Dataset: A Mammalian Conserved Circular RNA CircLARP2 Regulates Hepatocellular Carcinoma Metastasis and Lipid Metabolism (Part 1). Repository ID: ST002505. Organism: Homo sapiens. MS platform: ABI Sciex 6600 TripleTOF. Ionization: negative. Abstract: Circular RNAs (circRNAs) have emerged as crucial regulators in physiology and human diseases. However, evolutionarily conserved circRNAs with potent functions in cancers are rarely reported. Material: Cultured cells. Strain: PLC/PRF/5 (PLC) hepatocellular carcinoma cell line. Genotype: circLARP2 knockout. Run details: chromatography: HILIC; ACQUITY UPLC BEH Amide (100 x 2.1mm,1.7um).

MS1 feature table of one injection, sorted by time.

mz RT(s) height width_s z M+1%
166.051 1 1.4e3 6 - -
152.037 1 1.3e3 1 - -
265.145 2 2.2e3 3 - -
122.032 2 1.0e3 19 - -
666.060 3 1.1e3 1 - -
283.263 4 2.3e3 16 - -
154.945 4 1.7e3 2 - -
250.144 4 2.2e3 15 - -
233.153 6 2.5e3 2 - -
119.946 6 1.8e3 18 - -
381.112 6 1.4e3 4 - -
265.147 7 2.1e3 14 - -
232.925 8 1.3e3 7 - -
117.928 9 1.9e3 17 - -
137.024 9 1.1e3 17 - -
183.141 10 2.1e3 6 - -
397.110 10 1.0e3 3 - -
305.080 12 2.6e3 4 - -
135.044 12 1.1e3 6 - -
248.971 13 2.8e3 16 - -
223.029 13 1.4e3 15 - -
166.050 13 1.3e3 10 - -
146.025 13 1.0e3 14 - -
231.942 14 2.8e3 12 - -
227.201 14 1.3e3 4 - -
239.125 14 1.2e3 6 - -
199.167 14 2.8e3 7 - -
213.055 15 2.9e3 3 1 14
172.143 15 1.1e3 4 - -
135.970 16 3.4e3 11 - -
152.032 16 1.4e3 2 - -
232.924 17 1.1e3 6 - -
220.148 17 1.8e3 4 - -
154.947 17 1.6e3 9 - -
183.141 17 2.6e3 2 - -
152.036 18 1.6e3 8 - -
231.942 18 2.1e3 3 - -
166.049 18 1.2e3 10 - -
183.138 19 2.5e3 9 1 17
239.126 19 1.1e3 5 - -
